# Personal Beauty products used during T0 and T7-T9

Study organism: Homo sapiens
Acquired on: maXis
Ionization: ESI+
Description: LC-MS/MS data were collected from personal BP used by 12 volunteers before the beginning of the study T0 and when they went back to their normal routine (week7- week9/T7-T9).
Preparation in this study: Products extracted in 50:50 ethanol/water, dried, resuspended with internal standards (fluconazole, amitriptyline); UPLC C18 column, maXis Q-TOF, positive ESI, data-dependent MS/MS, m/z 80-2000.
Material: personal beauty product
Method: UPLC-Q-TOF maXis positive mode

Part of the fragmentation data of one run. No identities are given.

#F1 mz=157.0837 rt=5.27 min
m/z:
97.1037 103.0777 121.1051 133.9653 139.1110 140.0240 157.0840
intensity:
279 240 274 231 755 260 1000

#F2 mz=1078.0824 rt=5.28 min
m/z:
154.0967 157.0825 577.9016 696.3206 707.9780 794.0705 860.7620 865.4519 887.9724 1001.6265
intensity:
345 1000 96 100 117 117 158 96 124 128

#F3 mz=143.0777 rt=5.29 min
m/z:
82.9470 97.9873 116.9647 125.0973 131.9755 132.0714 143.0769
intensity:
486 514 625 278 528 875 1000

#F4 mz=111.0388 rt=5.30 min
m/z:
87.0032 90.0114 97.0282 99.0113
intensity:
1000 691 985 809

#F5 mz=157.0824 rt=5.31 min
m/z:
97.0665 101.0592 106.9914 111.0409 116.9733 121.1073 129.0910 139.1174 140.1134 157.0837
intensity:
583 579 302 225 263 316 282 244 239 1000

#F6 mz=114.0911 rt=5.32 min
m/z:
113.9656 114.0906 114.3309
intensity:
71 1000 26

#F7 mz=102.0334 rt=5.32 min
m/z:
79.0145 84.9543 88.0226 97.0308
intensity:
228 255 1000 270

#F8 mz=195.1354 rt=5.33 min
m/z:
111.0778 142.0639 145.0627 153.1357 154.1312 158.9991 163.0885 172.0901 174.0988 183.0899
intensity:
820 730 730 798 663 607 809 697 832 1000

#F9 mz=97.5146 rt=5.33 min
m/z:
96.0994 97.0117 97.0724
intensity:
403 1000 847

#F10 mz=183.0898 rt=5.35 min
m/z:
111.0787 113.9634 125.9838 141.9620 149.1375 159.0559 159.9707 160.0752 172.0824 181.0845
intensity:
561 521 585 577 659 602 675 521 992 1000

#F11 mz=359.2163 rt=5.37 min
m/z:
190.1100 199.1178 218.1236 227.1313 239.1269 246.1382 255.1434 256.1467 264.1479 301.1319
intensity:
112 73 73 235 75 82 1000 61 125 96

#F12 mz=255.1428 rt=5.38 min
m/z:
151.0713 205.1179 218.1332 220.1019 226.1136 227.1233 228.1311 242.1029 245.0908 255.1409
intensity:
401 443 407 401 395 365 473 365 383 1000

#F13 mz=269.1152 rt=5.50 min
m/z:
175.0445 185.0132 187.0603 196.0692 208.0848 217.0895 221.0301 229.1091 250.1304 269.1122
intensity:
717 530 413 463 802 707 389 802 399 1000

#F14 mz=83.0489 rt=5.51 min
m/z:
83.0483 83.0648 83.3622
intensity:
1000 277 41

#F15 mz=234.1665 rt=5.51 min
m/z:
101.0599 111.0436 113.0484 129.0546 130.0580 131.0602 171.1040 172.1053 173.1074 191.1168
intensity:
241 205 298 519 662 769 180 283 1000 317

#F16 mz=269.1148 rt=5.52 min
m/z:
166.0375 175.0454 187.0582 196.0671 203.0224 217.0881 229.1104 245.0706 250.1306 269.1156
intensity:
1000 963 576 657 576 989 938 557 683 697

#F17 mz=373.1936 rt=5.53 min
m/z:
174.0239 195.0475 216.0731 218.9965 237.0959 258.1181 259.1192 267.0292 329.0293 347.0422
intensity:
1000 690 424 374 262 302 281 206 211 381

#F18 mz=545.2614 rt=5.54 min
m/z:
167.0022 185.0104 203.0223 227.0594 245.0722 263.0812 265.0896 315.1136 316.1158 333.1199
intensity:
234 248 401 354 597 521 190 665 171 1000

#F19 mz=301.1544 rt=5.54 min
m/z:
101.0573 148.9749 166.0360 175.0433 185.0114 187.0599 217.0860 229.1062 250.1305 259.1394
intensity:
455 310 504 1000 661 566 343 550 393 318

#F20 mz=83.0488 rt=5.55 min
m/z:
82.7173 83.0478
intensity:
180 1000

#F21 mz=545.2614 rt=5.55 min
m/z:
167.0029 185.0115 203.0222 227.0570 245.0714 263.0800 315.1121 316.1131 333.1238 334.1262
intensity:
180 197 167 244 291 536 495 140 1000 366

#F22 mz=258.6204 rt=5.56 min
m/z:
156.9952 165.0186 174.0249 184.9880 195.0482 203.0196 216.0714 218.9966 219.9906 237.0152
intensity:
696 292 1000 369 662 350 281 600 304 300

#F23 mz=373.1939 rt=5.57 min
m/z:
174.0248 195.0472 216.0720 218.9955 237.0956 258.1187 267.0293 285.0426 347.0414 349.0437
intensity:
1000 302 962 217 433 250 208 323 584 196

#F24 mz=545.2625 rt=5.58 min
m/z:
185.0119 203.0227 221.0285 227.0587 245.0705 246.0725 263.0790 315.1120 333.1227 334.1229
intensity:
399 234 151 322 654 153 490 567 1000 157

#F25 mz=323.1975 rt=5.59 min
m/z:
166.0379 168.0407 175.0432 185.0117 187.0587 196.0637 203.0208 221.0365 229.1087 250.1352
intensity:
889 430 797 797 565 1000 609 541 918 633

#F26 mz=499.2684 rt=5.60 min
m/z:
140.8935 149.0259 175.0419 178.1115 222.9128 269.1152 270.0887 270.1188 271.1160 385.7294
intensity:
81 83 87 85 66 1000 62 296 180 67

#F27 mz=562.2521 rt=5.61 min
m/z:
167.0054 245.0730 253.1358 263.0789 289.0354 315.1303 331.0815 350.1083 449.2277 562.2496
intensity:
345 345 377 476 310 286 615 1000 294 552

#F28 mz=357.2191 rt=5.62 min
m/z:
158.0494 159.0466 167.0511 179.0762 200.0967 221.1182 242.1425 263.0806 302.9619 315.0906
intensity:
1000 366 434 459 906 969 850 356 228 500

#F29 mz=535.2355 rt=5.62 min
m/z:
185.0095 203.0229 227.0586 245.0690 263.0789 264.0865 323.0952 325.0834 341.0956 344.0318
intensity:
219 409 428 698 1000 243 348 278 254 249

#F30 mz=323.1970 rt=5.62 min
m/z:
166.0376 167.0020 175.0445 185.0125 196.0608 203.0237 208.0833 229.1111 238.1145 250.1333
intensity:
484 300 1000 325 292 270 456 509 348 385

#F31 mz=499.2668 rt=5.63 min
m/z:
140.1441 208.0840 235.8889 239.1364 253.1484 267.1562 269.1151 269.1680 270.1156 481.3804
intensity:
145 143 143 167 152 152 1000 158 412 145

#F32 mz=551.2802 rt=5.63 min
m/z:
129.0553 185.0087 231.1553 236.9657 250.1273 253.1403 254.1431 260.0522 267.0691 337.1143
intensity:
134 110 102 171 107 1000 125 110 162 131

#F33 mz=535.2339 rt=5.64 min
m/z:
167.0013 185.0127 203.0212 227.0583 245.0682 253.1381 263.0802 264.0853 323.0951 535.2340
intensity:
481 617 445 513 899 297 1000 252 300 935

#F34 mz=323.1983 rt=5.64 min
m/z:
111.0465 166.0402 175.0454 187.0596 196.0691 203.0197 208.0874 217.0901 229.1116 250.1354
intensity:
392 637 436 480 458 406 417 414 1000 583

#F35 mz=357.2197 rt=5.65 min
m/z:
153.0579 158.0487 159.0440 167.0586 179.0732 200.0970 221.1183 229.1113 242.1426 243.1405
intensity:
256 1000 205 363 387 427 421 211 736 349

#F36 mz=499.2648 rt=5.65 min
m/z:
169.8677 223.0495 237.9668 249.0973 269.1150 270.1153 271.0796 288.1779 299.1058 371.0010
intensity:
111 130 102 126 1000 141 104 115 113 107

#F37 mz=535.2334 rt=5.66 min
m/z:
167.0004 185.0105 203.0222 221.0325 227.0592 245.0693 263.0813 323.0929 325.0818 535.2355
intensity:
533 497 431 351 654 933 708 567 379 1000

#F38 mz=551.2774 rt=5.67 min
m/z:
171.1006 207.0215 218.9426 253.1410 254.1480 279.0131 309.1665 321.0571 323.0656 433.1770
intensity:
120 124 96 1000 117 92 89 170 119 93

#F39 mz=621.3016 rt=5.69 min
m/z:
161.0993 249.0564 253.1401 274.0893 365.1161 391.1518 392.1552 393.0691 409.0512 603.6843
intensity:
75 63 169 94 64 1000 378 57 58 73

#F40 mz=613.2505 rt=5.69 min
m/z:
161.0905 185.0155 202.9854 253.1403 288.9377 289.0019 368.8826 369.1662 390.9515 401.1130
intensity:
256 269 256 1000 247 256 305 341 273 305

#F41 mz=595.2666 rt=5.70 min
m/z:
203.0190 245.0679 263.0795 285.0110 314.0725 323.0876 365.1393 535.2297 536.2383 537.2308
intensity:
526 469 1000 291 296 756 322 848 596 639

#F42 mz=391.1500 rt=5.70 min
m/z:
129.0594 149.0211 189.0461 207.0701 208.0812 232.9560 237.0047 244.0713 298.0443 391.1524
intensity:
446 392 392 419 507 392 406 466 406 1000

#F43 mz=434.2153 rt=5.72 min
m/z:
135.0444 166.0355 175.0456 250.1338 253.1402 319.1373 331.0692 342.2068 415.1656 416.1715
intensity:
128 297 180 531 1000 185 199 303 162 130

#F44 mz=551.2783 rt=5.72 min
m/z:
206.0158 218.9935 226.9587 244.0339 251.0809 253.1410 254.1434 254.9627 262.8681 527.3815
intensity:
184 168 166 161 168 1000 291 171 163 171

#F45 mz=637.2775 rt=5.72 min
m/z:
167.0101 203.0256 245.0737 253.1484 263.0806 323.0938 325.0938 535.2360 536.2357 537.2310
intensity:
292 270 636 313 850 354 270 1000 486 367

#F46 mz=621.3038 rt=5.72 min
m/z:
208.0869 253.1395 263.0809 279.0648 286.9641 337.1089 390.0753 391.1488 407.0610 558.0888
intensity:
719 1000 594 646 594 573 708 833 604 698

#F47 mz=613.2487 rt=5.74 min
m/z:
185.0124 203.0221 221.0406 227.0647 245.0700 253.1408 263.0844 299.8003 402.1222 613.2570
intensity:
258 300 254 508 473 1000 319 246 238 516

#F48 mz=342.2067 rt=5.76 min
m/z:
99.1181 114.0886 147.0689 163.0773 167.0062 187.0667 250.1365 250.1586 257.9852 333.1274
intensity:
628 965 770 867 1000 566 496 655 805 566

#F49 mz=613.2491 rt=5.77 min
m/z:
180.1014 227.0525 245.0670 253.1457 263.0791 279.9621 383.0988 401.1101 403.1236 613.2569
intensity:
438 510 464 686 739 425 941 1000 444 490

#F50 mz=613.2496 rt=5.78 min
m/z:
167.0089 185.0121 245.0661 253.1400 263.0807 264.0977 383.0932 401.1057 402.1094 613.2425
intensity:
451 661 1000 679 500 494 741 537 648 444

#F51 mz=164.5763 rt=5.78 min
m/z:
127.0438 131.5352 140.5397 143.5202 157.9881
intensity:
435 1000 377 406 261

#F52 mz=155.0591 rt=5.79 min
m/z:
97.0666 100.9354 102.0189 113.9635 132.0372 141.0729
intensity:
1000 225 843 674 798 652

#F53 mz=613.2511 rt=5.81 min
m/z:
185.0100 227.0595 245.0708 253.1436 254.1470 264.0847 270.1377 337.1143 383.0994 401.1137
intensity:
716 466 623 1000 259 479 335 496 437 326

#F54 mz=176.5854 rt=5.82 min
m/z:
89.8927 97.9922 109.0305 111.0159 118.0833 132.0346 139.0074 141.0257 141.0425 143.0419
intensity:
641 852 500 531 500 508 1000 789 883 711

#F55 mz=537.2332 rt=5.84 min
m/z:
203.0209 216.0787 227.0604 232.0720 245.0700 250.0771 263.0812 323.0925 535.2371 537.2292
intensity:
559 305 425 406 1000 355 819 473 559 378

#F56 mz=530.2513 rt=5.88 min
m/z:
176.0455 253.1452 254.1536 267.1011 299.1127 299.1402 312.0957 317.1523 415.2320 418.1497
intensity:
553 1000 715 650 545 496 471 553 480 593

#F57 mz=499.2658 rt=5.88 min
m/z:
211.1061 233.0793 253.1425 254.1465 257.1082 267.1558 267.1928 268.1587 269.1153 270.1147
intensity:
232 211 807 398 229 816 265 358 1000 292

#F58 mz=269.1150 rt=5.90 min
m/z:
175.0437 185.0105 196.0666 208.0832 217.0909 221.0346 229.1084 250.1315 263.0754 269.1133
intensity:
884 625 473 432 527 513 1000 499 401 553

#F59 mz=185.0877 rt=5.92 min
m/z:
95.0874 131.0090 142.0220 143.9969 147.0474 153.0670 156.9934 157.0262 174.9893 175.0761
intensity:
527 333 1000 382 309 430 339 448 370 370

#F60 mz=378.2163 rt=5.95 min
m/z:
166.0377 175.0430 196.0670 208.0855 217.0918 229.1082 245.0690 250.1333 332.0740 373.1150
intensity:
304 325 543 266 534 630 346 1000 292 427
